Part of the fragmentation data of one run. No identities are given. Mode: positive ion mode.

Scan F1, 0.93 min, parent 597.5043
528.4975 999
519.4904 246
498.4898 219
537.4948 196
529.0029 175
136.9741 174
529.4940 140
545.9592 128
395.4875 127
472.4999 122
154.9846 108
565.9758 88
170.9578 84
247.9316 84

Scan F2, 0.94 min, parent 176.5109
95.0090 999
104.0142 458
116.0060 396
86.0034 275
125.0117 212
146.0078 123
96.0007 110
86.9951 74
105.0143 43
106.9992 41
117.0004 41
76.9968 40
77.9857 34
137.0047 34

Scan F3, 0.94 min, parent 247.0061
159.0075 999
187.0026 641
143.0128 420
186.9276 335
168.9916 330
140.9962 302
168.9166 236
125.0018 208
143.9846 200
153.8934 199
90.9030 147
171.9027 120
108.9144 96
189.9136 84

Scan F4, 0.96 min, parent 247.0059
159.0064 999
186.9298 757
171.9039 678
187.0029 527
143.0131 407
153.8942 372
143.9844 367
168.9184 319
125.0016 266
90.9024 175
108.9133 154
140.9972 133
109.9764 126
168.9901 122

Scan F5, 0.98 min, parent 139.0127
97.0075 999
78.9972 269
79.0195 143
122.9708 90
115.0193 67
99.0021 59
104.9596 56
88.9910 55
109.0103 47
76.9625 45
100.9953 43
125.9566 42
90.9814 40
127.0237 39

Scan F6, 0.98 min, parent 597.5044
528.4951 999
519.4890 238
529.0033 231
565.9641 187
154.9865 124
395.4809 117
451.4922 104
537.5067 97
472.4995 87
404.4890 85
498.4937 78
507.4782 73
537.4523 69
321.9287 58

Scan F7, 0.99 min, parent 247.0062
159.0070 999
187.0027 860
186.9275 547
143.0105 453
171.9060 363
168.9933 312
143.9838 295
168.9165 285
125.0028 250
153.8924 220
140.9959 207
90.9019 173
189.9153 169
125.9732 95

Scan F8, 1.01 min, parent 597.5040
528.4952 999
529.0022 277
519.4967 265
498.4922 185
519.9883 163
529.4983 149
519.6876 137
507.4913 129
537.4976 117
95.0095 115
454.9369 106
76.9704 98
508.0141 84
563.9605 81

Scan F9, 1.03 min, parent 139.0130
97.0073 999
78.9962 189
122.9694 120
98.9991 59
96.9815 44
88.9929 42
118.0162 38
79.0209 34
124.9617 31
123.9769 29
104.9543 27
108.9897 23
109.9598 21
115.0173 21

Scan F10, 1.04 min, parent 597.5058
528.4997 999
528.9934 314
519.4926 154
520.0024 129
172.9961 118
545.9544 109
529.4998 107
566.9543 98
537.5018 91
498.4953 85
247.9430 80
519.4609 80
136.9754 72
442.4913 65

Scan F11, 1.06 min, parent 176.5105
95.0090 999
104.0144 433
116.0056 380
86.0035 307
125.0106 185
146.0082 151
96.0034 119
86.9928 80
105.0131 60
97.0029 54
117.9986 50
76.9988 49
117.0012 41
107.0009 39

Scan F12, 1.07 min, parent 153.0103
97.0073 999
140.9807 349
141.0167 308
78.9963 291
123.0072 257
101.0145 200
118.0160 175
104.9944 136
110.0198 127
122.9677 121
79.0216 101
141.9871 95
132.0107 73
123.9820 72

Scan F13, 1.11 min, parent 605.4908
545.4887 999
170.9568 962
152.9461 475
188.9659 285
545.9876 252
155.9341 173
546.4921 135
247.9319 113
575.4918 110
171.9585 95
321.9306 91
566.4853 87
168.9634 80
175.9903 78

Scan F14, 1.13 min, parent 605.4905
170.9576 999
152.9477 508
545.4851 477
545.9870 199
575.4832 163
566.4865 159
188.9672 150
137.9259 108
155.9341 102
247.9362 92
168.9627 82
565.9670 81
536.4789 78
138.9511 66

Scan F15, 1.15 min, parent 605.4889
170.9571 999
545.4900 921
152.9465 441
545.9908 244
188.9668 182
155.9336 176
247.9323 165
565.9700 145
546.4902 142
575.4933 142
536.4775 90
137.9231 85
172.9544 80
150.9523 79

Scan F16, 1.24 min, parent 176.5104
95.0092 999
104.0142 465
116.0056 359
86.0035 300
125.0108 168
146.0078 160
96.0001 134
86.9936 53
107.0007 49
117.0002 48
76.9985 29
108.9957 27
147.0061 27
118.9917 23

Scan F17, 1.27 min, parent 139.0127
97.0078 999
78.9967 249
123.9756 156
99.0036 122
122.9682 104
105.9667 79
96.0000 78
120.9898 69
88.9907 65
100.9955 56
95.0101 47
106.9533 43
117.0142 42
82.0108 40

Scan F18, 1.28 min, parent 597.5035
528.4999 999
519.4911 262
529.0043 172
537.5007 170
498.4942 153
565.9705 133
489.4919 126
451.4961 119
172.9977 68
507.4973 67
545.5004 65
472.4862 63
520.0084 60
519.6745 57

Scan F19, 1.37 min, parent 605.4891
170.9576 999
545.4856 821
152.9471 448
188.9668 250
575.4929 231
173.9466 191
137.9214 162
489.4782 138
155.9344 126
545.9796 114
546.4810 108
565.9708 103
247.9316 94
576.5018 86

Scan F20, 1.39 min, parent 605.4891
170.9568 999
545.4880 998
152.9469 639
575.4908 254
566.4864 214
545.9911 165
155.9351 157
247.9338 145
188.9684 136
173.9435 114
168.9625 93
565.9611 82
153.9422 81
433.9360 72

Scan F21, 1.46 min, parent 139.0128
97.0070 999
99.0065 157
78.9948 111
118.0186 99
88.9939 95
123.9753 87
109.0108 74
122.9670 67
104.9575 59
106.0145 57
105.9666 51
110.0080 49
78.0130 47
117.0241 46

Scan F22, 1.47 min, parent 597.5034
528.4968 999
529.0012 234
519.4920 212
545.9684 199
451.4942 131
154.9854 129
519.9847 98
172.9962 95
537.5090 91
136.9736 90
529.4957 88
442.4879 81
425.8495 73
566.9361 69

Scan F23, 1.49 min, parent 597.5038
528.4969 999
537.5046 219
519.4945 211
529.4991 157
528.9966 153
545.9620 145
498.4958 125
442.4917 121
451.4941 115
95.0114 107
170.9576 87
519.9955 83
433.9417 81
154.9811 78

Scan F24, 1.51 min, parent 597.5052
528.5008 999
519.4929 400
528.9921 269
247.9287 201
433.9432 186
442.4943 175
451.4940 168
136.9751 155
154.9869 151
538.0119 142
537.5025 112
472.4824 111
566.9777 109
170.9593 101

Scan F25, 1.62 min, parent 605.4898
545.4908 999
170.9574 890
152.9474 436
188.9700 280
155.9353 219
575.4866 214
545.9910 188
566.4854 173
536.4901 140
173.9434 112
546.4954 109
489.4806 108
321.9275 99
565.9674 92

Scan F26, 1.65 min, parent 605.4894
170.9567 999
545.4897 946
152.9478 409
565.9670 235
545.9922 223
575.4877 217
188.9679 194
155.9342 188
546.5013 170
137.9235 141
173.9461 124
123.9930 120
321.9313 87
536.4763 85

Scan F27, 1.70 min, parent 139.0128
97.0066 999
78.9963 272
99.0046 139
118.0169 89
122.9724 87
115.0189 82
88.9909 69
80.9943 67
123.9721 64
124.9647 57
79.0200 57
104.0179 53
88.9547 46
110.9865 40

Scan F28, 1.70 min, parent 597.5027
528.4967 999
507.4966 209
528.9988 196
519.4954 187
537.5044 138
172.9947 76
136.9781 67
442.4713 64
95.0115 59
519.4122 59
565.9588 55
529.4962 54
186.9900 53
519.9952 48

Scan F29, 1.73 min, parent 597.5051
528.4949 999
519.4869 372
136.9777 139
537.5069 137
529.0072 132
498.5004 121
507.5037 120
565.9615 112
172.9964 89
451.4902 88
395.4817 81
433.9535 75
529.4941 73
528.7205 71

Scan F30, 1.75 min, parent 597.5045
528.4967 999
519.4914 285
528.9999 194
537.5013 146
507.5042 133
498.4973 116
566.9573 116
545.9730 97
154.9824 94
565.9642 94
136.9752 87
451.4931 87
247.9350 60
442.4911 53

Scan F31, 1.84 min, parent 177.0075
95.0091 999
104.0142 378
96.0058 285
116.0058 206
117.0051 171
86.0033 156
105.0123 140
86.9954 121
125.0098 119
108.9944 72
97.0063 64
147.0071 59
91.0535 54
118.0012 52

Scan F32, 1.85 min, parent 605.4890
545.4871 999
170.9583 987
152.9469 513
137.9232 235
575.4967 177
536.4963 151
188.9669 145
155.9325 139
453.9450 87
546.4959 83
247.9343 83
575.9888 82
175.9880 82
321.9348 82

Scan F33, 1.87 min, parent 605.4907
170.9590 999
545.4893 677
152.9483 463
575.4933 280
155.9342 206
545.9895 187
137.9269 103
247.9407 100
171.9565 99
566.4768 94
544.5106 92
139.9191 86
188.9627 85
249.9142 84

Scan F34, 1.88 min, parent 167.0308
101.9988 999
109.0088 663
108.0181 562
100.0006 500
138.0190 439
124.9936 331
138.9916 241
153.9594 240
106.9798 215
87.0212 211
134.9167 194
106.0128 180
90.9493 177
151.9707 162

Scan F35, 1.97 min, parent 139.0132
97.0065 999
78.9958 210
88.9909 111
99.0032 75
104.9611 72
77.9276 60
118.9857 46
92.0622 45
104.0151 41
88.0000 41
75.9708 40
100.9925 37
124.9857 36
117.0123 35

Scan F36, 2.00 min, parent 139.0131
97.0082 999
78.9963 528
118.0132 191
79.0207 155
88.9924 128
99.0043 112
85.9932 77
108.9936 62
122.9682 59
118.9971 56
87.9982 52
106.9756 51
80.9788 47
101.0048 45

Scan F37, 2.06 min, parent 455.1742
137.0586 999
187.0765 875
341.1394 677
323.1296 639
79.0209 482
175.0763 389
279.1008 317
217.0864 295
291.1002 245
311.1269 236
189.0927 223
263.1112 217
342.1475 205
157.0655 166

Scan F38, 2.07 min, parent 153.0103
97.0076 999
140.9806 237
78.9968 209
118.0152 184
141.0163 169
123.0080 169
110.0187 155
104.9966 115
109.0126 101
141.9869 99
101.0139 95
122.9694 86
79.0204 80
104.9583 60

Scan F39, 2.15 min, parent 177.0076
95.0089 999
104.0148 584
96.0069 322
86.0039 296
116.0063 271
117.0040 167
105.0120 139
86.9991 130
147.0088 116
118.0011 110
125.0111 110
97.0032 74
108.9952 73
106.0097 60

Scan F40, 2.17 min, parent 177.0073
95.0093 999
104.0145 378
86.0033 309
96.0066 224
116.0057 150
117.0044 130
86.9945 126
126.0089 114
105.0127 113
97.0033 91
125.0100 90
117.9998 87
147.0052 75
91.0536 72

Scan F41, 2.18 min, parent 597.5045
528.4985 999
507.5007 179
537.5041 174
519.4865 164
498.5012 150
529.0015 113
154.9864 100
565.9669 87
136.9748 79
172.9942 76
451.4966 71
545.9576 62
395.4625 55
529.5073 54

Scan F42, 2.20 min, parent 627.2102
79.0203 999
531.1887 464
549.1980 284
499.1613 258
513.1777 139
471.1677 113
550.1954 111
532.1914 110
467.1768 90
417.1380 78
495.1654 74
361.1469 71
485.1765 68
179.0687 68

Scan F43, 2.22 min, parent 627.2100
79.0208 999
531.1894 949
549.1980 877
513.1779 416
471.1665 311
499.1600 304
485.1834 287
532.1886 214
495.1646 210
481.1527 200
514.1789 189
389.1401 188
417.1320 177
307.0963 173

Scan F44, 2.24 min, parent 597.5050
528.5005 999
519.4918 228
528.9949 178
154.9849 169
545.9520 142
529.4951 103
537.5036 80
395.4832 74
565.9632 65
530.4209 64
321.9317 59
538.0000 58
522.9404 58
519.3314 49

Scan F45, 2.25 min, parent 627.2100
531.1902 999
549.1995 957
79.0209 909
513.1818 416
467.1720 379
407.1537 260
485.1774 252
389.1403 243
361.1498 222
550.2018 218
221.0830 195
495.1675 182
421.1621 179
417.1340 155

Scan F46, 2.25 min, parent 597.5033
528.4955 999
519.4970 220
565.9644 174
537.5040 147
545.9619 143
154.9871 141
520.4996 112
529.4938 110
451.4984 108
498.4884 99
137.0606 93
528.9931 88
251.1126 78
498.7242 76

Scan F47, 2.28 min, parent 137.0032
86.9923 999
95.0085 839
95.9993 824
104.0134 527
77.9873 291
116.0054 207
86.0030 204
96.9965 73
100.0006 62
74.0105 60
108.0048 50
94.0569 49
78.0141 48
90.9510 43

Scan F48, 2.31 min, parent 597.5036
528.4937 999
528.9979 181
451.4926 160
519.4877 154
472.4869 67
442.4884 59
508.0058 51
291.1063 50
529.4883 49
498.4997 47
166.0257 46
507.4982 46
136.9721 45
483.1586 43

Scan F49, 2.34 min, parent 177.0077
95.0094 999
104.0138 430
116.0060 301
96.0056 276
86.0024 240
105.0113 156
97.0040 153
125.0106 148
86.9967 137
126.0084 120
117.0036 113
147.0074 88
118.0013 82
108.9967 74

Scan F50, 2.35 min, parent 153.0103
97.0073 999
140.9784 527
78.9960 301
101.0142 272
79.0208 271
141.0179 267
104.9938 235
123.0079 181
118.0147 158
122.9697 101
90.9810 100
141.9869 100
142.9964 96
124.9877 81

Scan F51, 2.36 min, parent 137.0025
95.0086 999
95.9999 896
86.9934 780
104.0140 628
116.0063 295
77.9870 257
125.0083 190
86.0024 171
76.9993 138
86.9766 119
87.9951 108
97.0033 100
102.9526 96
98.9919 92

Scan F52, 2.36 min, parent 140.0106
97.0081 999
78.9965 826
99.0032 803
79.0224 327
119.0138 244
109.0091 231
80.9919 228
74.9834 181
92.9776 158
111.9622 157
86.9917 156
110.0071 144
102.9990 139
122.0171 135

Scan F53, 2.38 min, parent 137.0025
95.0090 999
86.9928 887
104.0144 670
95.9995 612
86.0017 380
77.9882 189
97.0061 150
116.0068 134
125.0145 133
76.9994 117
87.9986 94
99.0052 92
116.9956 80
108.0113 74

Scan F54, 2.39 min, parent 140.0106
97.0069 999
99.0068 207
117.0176 186
124.9645 166
78.9956 151
79.0196 118
115.0212 103
124.9869 103
88.9615 97
93.9781 96
108.9931 96
110.0094 85
122.9834 85
104.9972 80

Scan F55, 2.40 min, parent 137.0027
95.0093 999
95.9982 735
86.9925 645
104.0152 449
77.9884 258
116.0052 223
86.0022 186
99.0052 85
100.9905 75
97.0042 65
79.0194 48
78.9788 43
87.9316 42
109.0008 32

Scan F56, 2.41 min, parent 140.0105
97.0074 999
99.0034 817
78.9956 572
124.9645 205
89.0219 162
102.9883 136
79.0300 134
76.9644 130
105.9634 124
89.0549 98
125.9718 91
102.0026 89
127.9696 66
115.0555 65

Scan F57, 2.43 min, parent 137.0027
95.0097 999
86.9930 831
95.9997 817
104.0138 396
77.9875 291
116.0059 238
86.0034 206
97.0011 92
77.0000 77
87.9931 62
125.0096 61
120.9672 61
105.0187 54
101.9983 51

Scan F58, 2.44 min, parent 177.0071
95.0091 999
104.0140 624
105.0120 277
96.0070 255
86.0035 229
116.0053 214
117.0034 153
118.0000 142
97.0028 108
147.0049 97
125.0108 93
86.9970 69
108.9975 56
126.0107 50

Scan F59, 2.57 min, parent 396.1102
297.0998 999
318.0951 989
288.0944 754
327.1036 462
163.0760 393
109.0646 286
306.1067 195
319.0996 192
79.0553 132
109.1019 130
121.0639 122
133.0638 120
195.0963 116
269.0696 109

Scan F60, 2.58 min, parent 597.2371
519.2263 999
501.2134 796
483.2031 509
465.1935 485
95.0494 284
405.1695 262
520.2293 210
121.0640 199
447.1804 182
441.1900 164
433.1637 158
423.1788 149
387.1601 146
528.4967 142

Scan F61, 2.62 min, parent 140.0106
97.0075 999
78.9952 348
124.9664 248
117.0114 192
98.9989 174
115.0199 146
98.8787 143
80.9917 142
101.0054 121
88.9926 100
104.0027 97
88.0017 93
101.9924 90
108.9726 89

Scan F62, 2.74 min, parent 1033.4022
499.1994 999
517.2092 697
500.2003 238
481.1888 191
518.2147 153
439.1773 142
453.1941 126
403.1501 96
375.1663 95
435.1822 76
357.1505 76
329.1547 70
95.0491 58
463.1763 57

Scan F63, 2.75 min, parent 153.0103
97.0087 999
140.9790 475
123.0082 423
78.9975 372
108.9900 335
141.0148 333
101.0142 245
104.9965 227
110.0206 209
141.9939 168
122.9709 137
74.9338 113
109.0181 106
92.9535 92

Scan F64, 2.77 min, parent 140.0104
97.0088 999
99.0042 611
78.9958 609
80.9935 182
92.9905 153
125.9575 114
88.9932 108
107.9627 99
122.9668 99
88.9728 94
108.9709 88
116.9810 87
117.0102 81
103.0011 79

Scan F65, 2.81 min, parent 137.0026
95.9989 999
95.0097 927
86.9932 841
104.0154 582
116.0062 306
86.0030 194
97.0026 185
77.9866 163
77.0024 78
78.9911 74
88.9953 53
108.0170 46
125.0103 42
117.9988 38

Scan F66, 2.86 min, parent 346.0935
213.0528 999
222.0550 745
149.0584 643
134.9807 432
121.0638 387
116.9858 325
243.0634 284
145.0673 269
289.0772 255
128.0633 248
184.0504 233
213.0148 227
263.0588 223
152.9883 219

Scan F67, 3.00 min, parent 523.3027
275.1638 999
273.1460 697
272.1532 691
271.1305 248
309.1364 205
398.2400 135
131.0891 130
263.1506 120
199.0658 106
291.1315 87
445.1856 81
149.0125 77
185.0812 70
157.1022 70

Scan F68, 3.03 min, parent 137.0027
95.0092 999
86.9929 976
95.9980 696
104.0131 318
116.0062 171
86.0032 129
87.9970 99
77.9892 78
125.0120 66
113.0190 57
108.9942 57
111.0039 52
97.0049 47
100.9915 46

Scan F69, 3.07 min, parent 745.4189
441.3383 999
487.3448 572
423.3282 527
79.0204 501
187.1502 498
405.3147 480
469.3329 394
351.1762 242
488.3462 214
231.1756 212
213.1665 195
163.1509 179
442.3399 174
201.1630 151

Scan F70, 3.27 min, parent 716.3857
716.3890 999
603.3075 412
575.3081 230
393.1679 184
355.2456 161
490.2210 119
114.0546 114
604.3079 94
105.0335 90
316.1158 87
308.1104 86
162.0924 65
462.2272 65
388.1399 64

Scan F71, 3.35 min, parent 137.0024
95.0093 999
95.9988 864
86.9928 822
104.0150 635
77.9872 244
86.0023 237
116.0059 180
96.9975 97
76.9991 79
117.0086 70
87.9989 64
125.0110 60
118.9483 47
105.0432 46

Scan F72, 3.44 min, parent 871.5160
871.5176 999
758.4408 215
328.1930 165
338.1744 92
853.5179 77
346.2024 75
548.3046 73
730.4410 69
712.4365 68
530.2823 68
645.3549 63
740.4321 63
310.1814 59
463.2423 59

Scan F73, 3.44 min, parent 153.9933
79.0212 999
117.9768 181
105.0002 136
96.0107 132
76.9271 129
99.9358 119
141.9869 119
125.0721 109
140.9772 105
97.0096 99
87.9022 99
144.9305 82
72.9388 80
86.9510 79

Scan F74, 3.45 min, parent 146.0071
95.0093 999
104.0130 495
96.0027 290
134.9198 254
86.9940 226
116.9103 142
108.9581 115
116.9800 112
71.9295 94
72.9371 93
116.0084 88
88.9672 79
100.9429 70
88.9128 65

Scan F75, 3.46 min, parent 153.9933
79.0202 999
87.9078 117
120.9409 82
76.9300 78
134.9184 70
97.0065 65
117.9242 63
93.9567 62
80.0021 57
128.9466 57
134.9766 57
140.9774 57
90.9512 55
139.0013 53

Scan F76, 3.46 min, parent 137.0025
95.0092 999
86.9923 773
95.9980 456
104.0136 432
86.0044 255
77.9881 183
116.0055 178
125.0111 72
87.9277 65
76.9969 65
109.0078 60
97.0058 58
118.9944 56
105.0068 39

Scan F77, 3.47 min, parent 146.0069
95.0092 999
86.9938 419
95.9981 412
134.9205 317
86.0052 203
90.9478 200
104.0152 191
116.0065 154
116.9089 150
72.9361 123
71.9290 122
77.9882 120
88.9135 114
108.9575 102

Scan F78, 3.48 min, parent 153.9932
79.0196 999
141.0184 181
78.9955 134
116.9117 119
139.9252 89
124.9836 83
150.9610 82
122.9695 81
127.0037 79
139.0504 72
143.9709 69
142.0218 63
77.0399 60
72.9370 56

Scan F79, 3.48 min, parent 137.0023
95.9992 999
95.0096 908
86.9930 826
104.0151 573
116.0064 436
77.9876 282
86.0032 270
125.0118 158
97.0003 92
120.9642 76
88.0000 71
107.0016 70
102.0004 62
118.0001 61

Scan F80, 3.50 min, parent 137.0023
95.0084 999
95.9983 656
104.0146 567
86.9931 475
116.0055 238
86.0048 200
77.9867 182
87.9946 156
120.9641 48
125.0069 47
98.0024 46
76.9983 46
97.0025 45
102.9565 44

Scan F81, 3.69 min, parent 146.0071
95.0088 999
104.0138 599
86.9942 497
86.0033 456
96.0008 360
90.9487 318
108.9575 246
134.9209 240
72.9357 179
88.9699 178
71.9298 161
116.9810 152
73.9401 136
74.9761 121

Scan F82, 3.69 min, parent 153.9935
79.0218 999
97.0093 562
150.9526 313
115.9802 210
135.9374 200
109.9567 143
141.0010 132
108.0796 126
104.9959 121
124.0381 115
123.9903 112
123.0037 82
141.0223 81
90.9479 79

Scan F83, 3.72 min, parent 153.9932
79.0203 999
108.9573 105
135.9218 93
134.9313 91
137.9290 89
116.9074 78
140.9809 49
118.9090 47
142.0178 46
97.0087 40
108.9206 37

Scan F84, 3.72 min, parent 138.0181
96.0056 999
95.0092 959
102.0010 676
79.0171 559
91.9852 510
104.0156 465
100.9911 438
109.0045 435
87.9954 409
77.9886 396
97.0121 334
87.0035 300
86.9919 288
72.9245 225

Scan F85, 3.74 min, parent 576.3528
576.3562 999
204.1025 115
188.1071 97
272.1638 55
160.0810 53
558.3510 39
244.1699 37
145.0653 37
185.0961 35
109.1017 33
216.1404 32
190.0860 30
254.1566 30
174.0910 27

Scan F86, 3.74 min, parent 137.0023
95.0086 999
86.9929 693
95.9986 633
104.0140 362
86.0036 352
116.0070 228
77.9876 173
125.0106 131
76.9961 109
96.9984 108
109.0041 73
102.0056 66
108.0053 60
94.9706 58

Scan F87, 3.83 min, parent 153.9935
79.0199 999
101.0139 61
110.9826 51
148.9283 48
110.0219 42
134.9184 39
87.9041 28

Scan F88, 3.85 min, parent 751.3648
387.1780 999
149.0967 134
388.1815 132
165.0907 106
287.1250 69
349.2033 67
83.0478 55
191.1073 54
231.1354 43
309.1740 41
389.1861 32
137.0927 29
365.1971 29
393.1907 26

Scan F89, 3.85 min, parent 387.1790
387.1790 999
309.1133 171
287.1245 142
79.0203 113
123.0436 68
151.0801 67
147.0813 64
244.0728 45
121.0670 45
173.0945 38
107.0516 36
281.1188 31
167.0682 28
237.1014 28

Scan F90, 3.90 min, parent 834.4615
149.0961 999
83.0495 478
309.1710 381
231.1386 292
349.2048 219
107.0496 156
191.1094 146
247.0940 136
467.2722 133
350.2038 127
107.0893 116
137.0935 94
137.0631 94
151.0832 92

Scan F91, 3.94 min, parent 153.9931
79.0200 999
97.0093 278
140.9805 166
105.0473 87
152.0652 72
139.9133 70
93.0597 56
90.9528 49
100.9463 48
132.9544 47
113.9588 43
138.9988 43
137.9305 40
120.9671 39

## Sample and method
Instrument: Maxis II HD Bruker q-TOF
This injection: run type: standard
Project: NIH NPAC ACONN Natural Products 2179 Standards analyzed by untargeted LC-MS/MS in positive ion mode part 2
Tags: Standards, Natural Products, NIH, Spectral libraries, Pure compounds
